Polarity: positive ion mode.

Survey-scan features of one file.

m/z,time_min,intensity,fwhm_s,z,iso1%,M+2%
573.501,17.61,3.2e1,5,-,-,-
197.977,17.61,2.4e1,5,-,-,-
508.927,17.61,1.7e1,5,-,-,-
591.551,17.61,5.0e1,4,-,-,-
273.169,17.61,4.0e1,4,-,-,-
639.639,17.61,3.3e1,7,-,-,-
530.840,17.61,2.9e1,4,-,-,-
440.944,17.61,1.4e1,5,-,-,-
145.987,17.62,2.9e1,3,-,-,-
555.572,17.62,2.4e1,8,-,-,-
421.333,17.62,2.1e1,6,-,-,-
970.702,17.62,1.7e1,3,-,-,-
643.590,17.63,3.1e1,7,-,-,-
565.544,17.64,4.1e1,4,-,-,-
598.828,17.64,3.0e1,10,-,-,-
498.497,17.64,2.2e1,5,-,-,-
635.862,17.64,1.8e1,3,-,-,-
597.514,17.64,1.5e1,3,-,-,-
598.618,17.65,2.7e1,4,-,-,-
1353.744,17.65,2.0e1,4,-,-,-
938.764,17.66,4.8e1,11,-,-,-
909.770,17.66,2.9e1,3,-,-,-
698.653,17.66,2.9e1,3,-,-,-
549.511,17.66,2.7e1,5,-,-,-
780.886,17.66,2.0e1,9,-,-,-
494.464,17.66,1.9e1,3,-,-,-
666.815,17.67,4.1e1,9,-,-,-
651.650,17.67,3.6e1,4,-,-,-
536.517,17.67,3.6e1,3,-,-,-
586.530,17.67,3.5e1,4,-,-,-
1314.728,17.67,3.4e1,3,-,-,-
1052.829,17.67,2.0e1,5,-,-,-
514.529,17.67,1.8e1,4,-,-,-
1152.729,17.67,1.8e1,4,-,-,-
1074.753,17.67,4.4e1,3,-,-,-
1013.805,17.67,3.8e1,5,-,-,-
663.647,17.67,3.4e1,5,-,-,-
689.652,17.67,2.8e1,3,-,-,-
977.761,17.67,2.7e1,12,-,-,-
546.497,17.67,2.4e1,3,-,-,-
1181.733,17.67,2.0e1,6,-,-,-
576.551,17.68,5.0e1,5,-,-,-
700.669,17.68,3.6e1,5,-,-,-
659.604,17.68,3.6e1,5,-,-,-
1210.706,17.68,3.4e1,11,-,-,-
714.678,17.68,3.1e1,4,-,-,-
1278.706,17.68,3.1e1,4,-,-,-
1285.738,17.68,2.8e1,5,-,-,-
523.495,17.68,2.4e1,5,-,-,-
567.892,17.68,2.1e1,6,-,-,-
1317.723,17.68,1.8e1,4,-,-,-
945.836,17.69,5.1e1,6,-,-,-
605.574,17.69,5.0e1,11,-,-,-
633.597,17.69,4.9e1,5,-,-,-
1246.752,17.69,3.9e1,6,-,-,-
1210.727,17.69,3.5e1,5,-,-,-
584.598,17.69,3.5e1,6,-,-,-
1314.743,17.69,3.4e1,7,-,-,-
1143.750,17.69,2.5e1,6,-,-,-
760.779,17.69,2.4e1,4,-,-,-
294.941,17.69,2.4e1,8,-,-,-
1178.772,17.70,5.1e1,9,-,-,-
631.574,17.70,4.6e1,8,-,-,-
588.547,17.70,4.3e1,3,-,-,-
1142.722,17.70,3.3e1,11,-,-,-
1382.727,17.70,3.1e1,5,-,-,-
1081.808,17.70,3.1e1,10,-,-,-
657.603,17.70,3.0e1,10,-,-,-
742.703,17.70,2.9e1,4,-,-,-
1278.691,17.70,2.7e1,8,-,-,-
215.131,17.70,2.4e1,5,-,-,-
1074.743,17.71,4.7e1,5,-,-,-
551.541,17.71,3.5e1,5,-,-,-
598.602,17.71,3.3e1,4,-,-,-
1149.781,17.71,3.2e1,8,-,-,-
720.701,17.71,3.2e1,5,-,-,-
326.875,17.71,3.0e1,3,-,-,-
705.826,17.71,2.6e1,4,-,-,-
533.474,17.71,2.5e1,3,-,-,-
1249.734,17.71,2.4e1,6,-,-,-
625.525,17.71,2.4e1,5,-,-,-
559.507,17.71,1.7e1,5,-,-,-
597.603,17.72,3.3e1,4,-,-,-
532.473,17.72,2.2e1,5,-,-,-
703.685,17.72,2.1e1,7,-,-,-
659.621,17.72,4.7e1,11,-,-,-
647.616,17.72,3.9e1,4,-,-,-
1217.771,17.72,3.2e1,7,-,-,-
1346.683,17.72,3.0e1,9,-,-,-
215.126,17.72,2.4e1,6,-,-,-
1181.753,17.72,2.3e1,4,-,-,-
1414.671,17.72,2.2e1,7,-,-,-
1482.672,17.72,1.8e1,4,-,-,-
642.586,17.73,5.0e1,11,-,-,-
623.621,17.73,5.0e1,12,-,-,-
668.630,17.73,4.9e1,5,-,-,-
631.586,17.73,4.6e1,8,-,-,-
666.677,17.73,4.4e1,4,-,-,-
633.611,17.73,3.9e1,6,-,-,-
510.491,17.73,3.9e1,6,-,-,-
666.808,17.73,3.8e1,4,-,-,-
558.495,17.73,2.5e1,4,-,-,-
907.805,17.73,2.4e1,3,-,-,-
823.532,17.73,2.3e1,3,-,-,-
565.542,17.74,5.1e1,5,-,-,-
441.297,17.74,4.5e1,5,-,-,-
641.570,17.74,3.9e1,4,-,-,-
530.840,17.74,3.2e1,8,-,-,-
563.523,17.74,3.1e1,11,-,-,-
539.528,17.74,3.0e1,13,-,-,-
525.520,17.74,2.2e1,5,-,-,-
848.865,17.74,1.8e1,4,-,-,-
787.835,17.74,1.7e1,3,-,-,-
722.411,17.74,1.6e1,4,-,-,-
560.515,17.75,4.3e1,16,-,-,-
603.555,17.75,4.2e1,11,-,-,-
563.514,17.75,3.7e1,4,-,-,-
1221.735,17.75,3.7e1,8,-,-,-
629.572,17.75,3.6e1,7,-,-,-
567.568,17.75,3.6e1,9,-,-,-
661.637,17.75,3.6e1,8,-,-,-
561.498,17.75,3.2e1,8,-,-,-
508.482,17.75,2.4e1,7,-,-,-
521.473,17.75,1.8e1,3,-,-,-
680.677,17.76,5.1e1,8,-,-,-
619.593,17.76,4.9e1,14,-,-,-
540.542,17.76,4.4e1,4,-,-,-
587.514,17.76,3.6e1,3,-,-,-
671.613,17.76,3.4e1,3,-,-,-
1045.754,17.76,2.4e1,5,-,-,-
544.481,17.76,2.2e1,3,-,-,-
922.527,17.76,1.6e1,5,-,-,-
644.900,17.76,1.5e1,5,-,-,-
197.982,17.76,1.4e1,5,-,-,-
617.570,17.77,4.9e1,9,-,-,-
704.697,17.77,4.5e1,4,-,-,-
672.627,17.77,4.4e1,7,-,-,-
413.272,17.77,3.4e1,4,-,-,-
1113.761,17.77,2.6e1,7,-,-,-
954.733,17.77,1.6e1,3,-,-,-
622.445,17.77,3.9e1,5,-,-,-
656.617,17.77,3.7e1,5,-,-,-
273.165,17.77,3.5e1,4,-,-,-
510.499,17.77,3.5e1,7,-,-,-
706.718,17.77,3.2e1,5,-,-,-
841.787,17.77,2.5e1,3,-,-,-
498.501,17.77,2.3e1,7,-,-,-
731.722,17.77,2.2e1,3,-,-,-
559.490,17.77,1.8e1,4,-,-,-
554.551,17.78,5.1e1,4,-,-,-
575.516,17.78,4.7e1,16,-,-,-
591.559,17.78,4.5e1,7,-,-,-
273.171,17.78,4.2e1,6,-,-,-
553.542,17.78,4.0e1,4,-,-,-
615.554,17.78,3.6e1,6,-,-,-
720.715,17.78,3.0e1,3,-,-,-
326.879,17.78,2.6e1,4,-,-,-
569.577,17.78,2.4e1,4,-,-,-
526.526,17.79,4.9e1,9,-,-,-
600.536,17.79,4.8e1,7,-,-,-
643.584,17.79,4.6e1,6,-,-,-
586.525,17.79,2.7e1,4,-,-,-
229.140,17.80,2.8e1,5,-,-,-
105.956,17.81,4.9e1,8,-,-,-
100.959,17.82,3.9e1,2,-,-,-
101.010,17.82,2.9e1,3,-,-,-
121.960,17.83,4.5e1,2,-,-,-
313.904,17.83,4.5e1,4,-,-,-
240.889,17.83,3.8e1,4,-,-,-
109.968,17.83,2.1e1,4,-,-,-
124.960,17.83,3.8e1,4,-,-,-
215.890,17.83,3.6e1,4,-,-,-
285.907,17.83,3.2e1,3,-,-,-
178.991,17.84,3.6e1,4,-,-,-
127.966,17.84,2.1e1,8,-,-,-
477.722,17.84,2.0e1,4,-,-,-
108.963,17.85,2.8e1,6,-,-,-
158.004,17.85,2.7e1,5,-,-,-
163.993,17.85,1.6e1,3,-,-,-
110.518,17.86,2.1e1,3,-,-,-
130.009,17.87,1.7e1,9,-,-,-
341.909,17.88,1.3e1,3,-,-,-
618.597,17.88,1.3e1,3,-,-,-
413.737,17.88,5.0e1,4,-,-,-
286.888,17.88,5.0e1,4,-,-,-
217.861,17.88,3.8e1,5,-,-,-
126.962,17.88,3.7e1,13,-,-,-
429.733,17.88,3.2e1,4,-,-,-
212.886,17.88,3.0e1,3,-,-,-
355.833,17.88,2.5e1,3,-,-,-
139.468,17.88,2.0e1,3,-,-,-
458.730,17.89,4.1e1,3,-,-,-
174.955,17.89,3.4e1,3,-,-,-
133.933,17.89,2.5e1,3,-,-,-
441.741,17.89,1.7e1,3,-,-,-
201.977,17.90,3.0e1,3,-,-,-
166.982,17.90,2.1e1,4,-,-,-
184.978,17.91,4.0e1,3,-,-,-
520.716,17.91,2.4e1,3,-,-,-
229.867,17.91,1.1e1,3,-,-,-
